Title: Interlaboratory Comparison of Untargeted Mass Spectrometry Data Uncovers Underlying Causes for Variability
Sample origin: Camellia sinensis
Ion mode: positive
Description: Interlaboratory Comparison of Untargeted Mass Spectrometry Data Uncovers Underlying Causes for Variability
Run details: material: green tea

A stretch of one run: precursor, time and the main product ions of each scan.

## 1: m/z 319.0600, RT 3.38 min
123.044[11] 124.044[4] 139.035[3] 147.045[17] 153.018[4] 163.074[4] 165.054[19] 167.035[100]
168.040[8] 179.036[4] 190.042[2] 195.100[2] 197.040[8] 209.045[2] 239.010[3] 291.091[3]
301.064[3]

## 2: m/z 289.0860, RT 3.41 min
111.010[5] 123.044[12] 139.040[100] 140.044[5] 147.051[2] 151.038[9] 158.032[3] 161.055[4]
163.040[10] 163.061[2] 165.054[5] 179.033[4] 179.068[4] 192.956[3] 205.042[6] 205.056[7]
206.938[7] 207.067[6] 208.972[4] 215.042[2] 228.108[3] 229.054[4] 229.121[4] 232.971[3]
247.065[4] 249.049[4] 249.870[4] 251.051[2] 271.058[3] 273.087[3]

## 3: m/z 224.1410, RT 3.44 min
58.065[2] 60.080[2] 79.055[8] 92.057[3] 93.071[42] 94.076[3] 97.970[17] 99.970[2]
101.951[21] 113.966[2] 119.049[4] 121.065[34] 122.069[2] 137.963[4] 138.971[3] 141.937[5]
141.960[11] 163.073[3] 165.055[100] 166.059[12] 167.070[3]

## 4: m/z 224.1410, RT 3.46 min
58.065[3] 79.054[9] 91.055[2] 93.070[32] 94.072[3] 97.969[18] 101.951[15] 119.050[5]
121.066[30] 122.065[4] 137.964[4] 138.974[2] 141.959[7] 142.974[3] 163.074[5] 165.055[100]
166.058[9] 182.963[5] 199.076[2]

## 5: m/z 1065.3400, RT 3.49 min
85.029[5] 127.038[4] 129.056[3] 145.048[14] 146.061[3] 147.045[34] 148.045[4] 163.061[8]
179.052[3] 195.066[2] 255.080[3] 291.089[13] 293.096[8] 303.050[10] 309.098[100] 310.102[17]
319.051[2] 419.131[2] 449.109[35] 450.111[10] 455.153[15] 456.159[4] 494.654[2] 741.155[3]
746.139[2] 764.336[3] 1065.324[2]

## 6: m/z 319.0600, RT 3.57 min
81.035[23] 136.934[30] 137.059[25] 139.043[33] 147.044[37] 151.040[31] 153.018[40] 157.031[34]
163.035[19] 163.075[100] 164.077[21] 165.023[25] 165.058[21] 167.031[35] 177.057[21] 179.051[20]
181.085[24] 188.981[43] 189.020[35] 191.033[29] 194.047[23] 195.087[20] 199.075[23] 201.011[20]
205.052[19] 213.050[20] 224.025[19] 231.066[31] 257.042[26] 261.030[22] 266.092[27] 275.107[19]
278.046[34] 279.089[37] 280.101[25] 281.049[21]

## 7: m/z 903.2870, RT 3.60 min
71.050[4] 85.029[10] 129.056[13] 147.045[61] 147.066[7] 148.048[7] 165.057[3] 291.086[13]
293.102[5] 303.049[20] 304.054[4] 309.097[100] 310.102[14] 311.102[3] 449.106[38] 450.111[8]
455.154[17] 456.160[4]

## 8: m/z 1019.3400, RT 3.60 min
85.029[4] 129.055[7] 147.045[59] 147.067[4] 148.048[5] 165.056[4] 225.077[2] 243.087[2]
279.086[8] 287.056[10] 291.087[9] 293.104[4] 309.097[100] 310.100[16] 311.103[3] 433.112[54]
434.117[13] 435.121[2] 441.137[13] 442.143[2] 455.156[6] 456.156[2] 587.192[4]

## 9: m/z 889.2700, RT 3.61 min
85.028[6] 115.039[2] 129.055[8] 147.045[71] 147.069[4] 148.048[6] 165.054[5] 225.075[3]
261.075[2] 279.086[10] 280.089[2] 291.087[13] 293.104[4] 303.051[60] 304.054[9] 309.097[100]
310.100[16] 311.101[2] 441.140[9] 442.144[2] 449.107[4] 455.154[5] 587.196[4]

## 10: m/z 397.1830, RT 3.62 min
137.061[83] 151.075[12] 161.062[12] 167.075[7] 191.068[6] 213.087[9] 215.110[8] 225.090[6]
229.088[8] 233.085[6] 243.104[25] 255.104[8] 273.112[100] 274.118[23] 307.090[8] 308.103[11]
317.119[7] 321.148[6] 324.071[6] 329.048[7] 335.115[6] 335.129[15] 336.136[9] 337.146[6]
348.144[8] 349.144[21] 351.121[27] 353.138[8] 353.166[10] 354.147[61] 355.156[15] 367.151[14]
368.153[9] 379.154[42] 380.162[9] 383.152[8]

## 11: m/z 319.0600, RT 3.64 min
58.088[35] 79.976[53] 98.974[74] 121.098[37] 139.042[100] 147.047[45] 149.058[58] 150.069[36]
151.043[51] 163.040[91] 163.079[60] 164.046[46] 167.070[76] 177.057[43] 178.176[34] 189.019[57]
193.907[50] 219.102[49] 227.071[76] 231.083[52] 234.045[35] 236.009[46] 241.083[50] 250.072[35]
257.070[42] 259.076[50] 259.090[39] 262.105[37] 265.037[39] 277.053[36] 278.096[34] 285.106[34]
291.101[72]

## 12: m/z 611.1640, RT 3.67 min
147.045[100] 148.048[11] 165.056[8] 291.087[16] 303.050[29] 304.053[6] 309.097[11] 310.098[2]

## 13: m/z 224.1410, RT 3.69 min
58.065[4] 60.080[2] 79.055[5] 91.057[2] 93.071[30] 94.075[2] 97.970[17] 101.952[13]
113.962[2] 119.052[5] 121.065[26] 122.070[3] 137.059[3] 137.963[3] 138.970[2] 141.960[8]
142.977[3] 165.056[100] 166.059[9]

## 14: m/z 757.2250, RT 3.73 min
71.049[6] 85.029[12] 129.055[18] 147.045[97] 147.067[5] 148.048[7] 165.055[5] 291.086[25]
292.095[2] 293.102[5] 303.050[61] 304.054[11] 309.097[100] 310.100[17] 311.103[3] 455.153[10]
456.156[3]

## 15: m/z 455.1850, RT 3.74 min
71.049[3] 85.029[9] 93.070[3] 121.102[7] 129.054[6] 139.040[100] 140.043[6] 147.045[18]
148.048[2] 149.096[4] 151.040[11] 153.018[10] 163.038[10] 165.053[4] 179.070[3] 205.050[5]
231.101[10] 259.134[2] 271.059[2] 287.052[2] 287.129[3] 289.071[84] 290.074[17] 291.075[4]
301.063[4] 301.078[3] 309.097[3] 384.069[5] 385.071[5]

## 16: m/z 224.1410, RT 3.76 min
58.065[3] 79.054[5] 93.070[27] 97.969[7] 101.950[9] 119.050[4] 121.065[30] 138.971[2]
141.957[4] 165.055[100] 165.091[2] 166.059[13] 182.964[3]

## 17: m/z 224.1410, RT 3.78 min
58.066[3] 60.082[2] 79.055[8] 91.055[3] 93.071[34] 94.073[3] 97.968[13] 101.951[17]
119.049[9] 121.065[31] 122.068[5] 137.965[4] 141.936[2] 141.959[7] 142.979[3] 163.074[4]
165.055[100] 166.059[16] 182.961[2]

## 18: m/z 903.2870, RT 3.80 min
71.049[3] 85.029[10] 129.055[14] 147.045[100] 147.068[5] 148.048[10] 165.056[7] 275.092[2]
291.086[15] 293.094[2] 293.109[3] 303.050[30] 304.056[7] 309.097[67] 310.101[16] 449.109[64]
450.111[13] 451.117[3] 455.155[8] 456.160[2]

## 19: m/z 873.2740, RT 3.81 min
73.030[2] 85.029[8] 115.040[4] 129.056[9] 147.044[80] 147.069[4] 148.049[7] 150.046[2]
153.021[2] 165.048[3] 165.058[9] 225.074[2] 243.084[3] 261.077[2] 279.086[15] 287.055[58]
288.057[10] 289.061[3] 291.087[15] 293.103[6] 309.097[100] 310.101[19] 433.110[3] 441.139[10]
442.149[2] 455.154[5]

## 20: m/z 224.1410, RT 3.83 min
58.066[3] 79.055[6] 91.054[3] 93.070[41] 94.073[4] 97.969[12] 101.950[14] 113.965[3]
119.051[4] 120.057[2] 121.065[25] 122.068[4] 137.964[4] 141.956[4] 142.978[2] 165.055[100]
166.060[13] 182.966[3]

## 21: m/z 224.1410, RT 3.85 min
58.065[4] 60.079[4] 79.054[5] 91.056[2] 93.071[31] 97.968[13] 101.950[13] 119.049[4]
121.066[19] 122.072[4] 137.965[2] 138.971[3] 141.959[3] 142.976[3] 165.055[100] 166.060[8]
182.964[2]

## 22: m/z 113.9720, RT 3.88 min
58.062[63] 59.074[60] 71.028[22] 72.935[24] 77.039[100] 80.970[58] 82.001[23] 89.038[38]
90.053[37] 91.001[26] 91.055[19] 92.995[17]

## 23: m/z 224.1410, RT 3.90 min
58.066[3] 77.037[2] 79.054[9] 93.071[32] 94.073[4] 97.970[12] 101.950[11] 113.964[2]
119.050[3] 121.065[26] 122.071[4] 137.965[2] 138.971[3] 141.959[5] 142.978[3] 163.072[12]
165.055[100] 166.058[7] 182.963[3]

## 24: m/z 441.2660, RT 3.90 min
123.043[78] 137.062[6] 139.040[100] 140.041[8] 147.041[7] 148.045[17] 151.039[6] 153.016[28]
153.025[10] 165.054[14] 167.069[10] 186.152[5] 229.080[5] 237.043[5] 273.070[8] 277.082[6]
285.072[6] 289.071[11] 291.082[17] 296.137[5] 299.076[5] 309.111[11] 326.113[10] 337.164[11]
340.117[6] 341.149[6] 355.157[7] 357.129[7] 358.967[15] 360.972[6] 368.125[6] 373.032[7]
381.033[6] 383.150[23] 385.131[7] 391.212[6]

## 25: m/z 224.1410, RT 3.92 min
60.080[3] 79.055[9] 93.070[30] 97.970[12] 101.950[13] 119.050[5] 121.066[26] 122.068[2]
137.963[3] 138.973[3] 141.938[3] 141.958[9] 165.055[100] 166.058[13] 182.956[3] 182.968[3]

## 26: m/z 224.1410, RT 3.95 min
60.085[3] 79.054[8] 91.054[4] 93.070[30] 94.073[2] 97.969[10] 101.950[12] 119.049[4]
121.066[30] 122.068[3] 137.965[3] 138.969[3] 139.968[2] 141.936[2] 141.960[6] 142.977[2]
165.055[100] 166.059[9] 182.962[3]

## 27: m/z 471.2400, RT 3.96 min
333.079[100] 334.083[13] 335.094[42] 336.097[5]

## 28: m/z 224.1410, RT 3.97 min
58.065[3] 60.080[3] 79.054[8] 93.071[36] 97.969[10] 101.951[13] 119.050[5] 121.065[36]
122.069[2] 138.972[2] 141.938[2] 141.960[7] 165.055[100] 166.058[8] 186.968[3]

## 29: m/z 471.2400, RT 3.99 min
80.062[2] 95.089[3] 123.043[3] 139.041[12] 147.043[3] 153.023[6] 163.039[4] 181.054[3]
187.146[2] 217.088[3] 233.980[2] 261.121[3] 301.076[2] 305.133[2] 309.014[2] 319.076[10]
323.103[2] 328.133[3] 333.079[100] 334.083[13] 335.095[43] 335.123[4] 336.098[4] 348.040[3]
361.095[2] 383.081[3] 439.154[3] 455.175[2] 457.170[4]

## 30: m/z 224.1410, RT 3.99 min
58.065[3] 60.080[4] 79.054[11] 93.070[36] 94.074[3] 97.970[11] 101.950[13] 119.052[2]
121.065[26] 122.068[3] 138.976[2] 141.960[5] 165.055[100] 166.056[9] 182.962[2]

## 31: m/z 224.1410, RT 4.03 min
60.081[6] 79.055[8] 83.084[3] 91.053[3] 93.070[29] 94.074[3] 97.969[13] 98.974[2]
100.928[3] 101.951[18] 113.962[2] 119.050[6] 121.065[31] 122.068[3] 137.963[3] 141.935[4]
141.954[3] 141.962[8] 142.978[3] 165.055[100] 166.062[13]

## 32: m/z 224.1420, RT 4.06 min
79.055[10] 93.071[36] 94.074[3] 97.970[11] 101.951[13] 119.051[3] 121.065[30] 137.968[4]
138.974[5] 141.960[4] 165.055[100] 166.060[10] 182.962[3]

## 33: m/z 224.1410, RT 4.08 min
58.066[4] 79.054[6] 91.055[4] 93.071[34] 94.075[2] 97.969[12] 101.950[16] 119.047[2]
121.066[27] 122.068[2] 141.960[6] 142.977[3] 165.055[100] 166.059[11] 182.963[3]

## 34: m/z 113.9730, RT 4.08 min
58.065[52] 59.072[69] 72.938[100] 74.095[24] 89.036[42] 89.083[27] 95.015[18] 113.971[65]

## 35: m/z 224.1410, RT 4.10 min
58.066[2] 60.081[2] 79.054[9] 91.057[2] 93.070[36] 94.069[2] 97.969[13] 101.950[24]
119.050[5] 121.066[33] 141.957[5] 142.979[3] 165.055[100] 166.061[10] 182.959[2]

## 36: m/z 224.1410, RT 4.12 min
58.065[5] 79.054[7] 93.071[29] 97.969[9] 101.950[19] 119.051[4] 121.064[30] 122.075[3]
137.964[2] 138.970[2] 141.933[2] 141.957[4] 142.975[3] 165.055[100] 166.058[10] 182.961[4]

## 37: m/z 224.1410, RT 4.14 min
58.065[4] 79.055[10] 91.049[3] 93.070[41] 94.075[4] 97.970[13] 101.950[22] 119.051[4]
121.065[35] 122.069[3] 137.964[3] 138.974[2] 141.933[3] 141.959[8] 165.055[100] 166.059[14]
182.963[4]

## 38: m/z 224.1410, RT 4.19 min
58.065[4] 60.080[2] 79.056[7] 91.055[3] 93.070[31] 94.073[3] 97.971[13] 101.950[15]
113.964[3] 119.049[6] 121.066[30] 122.069[3] 137.963[3] 138.972[2] 141.958[5] 142.974[3]
165.056[100] 166.058[9]

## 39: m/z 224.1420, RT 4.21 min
58.068[3] 60.082[3] 79.053[8] 91.055[2] 93.070[41] 94.071[3] 97.969[10] 101.950[15]
119.049[5] 121.066[26] 122.070[3] 137.966[5] 138.969[3] 141.960[6] 165.055[100] 166.061[9]

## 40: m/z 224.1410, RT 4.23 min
60.081[2] 79.054[11] 93.071[34] 97.969[11] 101.951[13] 119.049[4] 121.066[32] 122.070[3]
137.968[4] 138.973[4] 141.937[2] 141.959[6] 165.056[100] 166.060[7] 182.963[3]
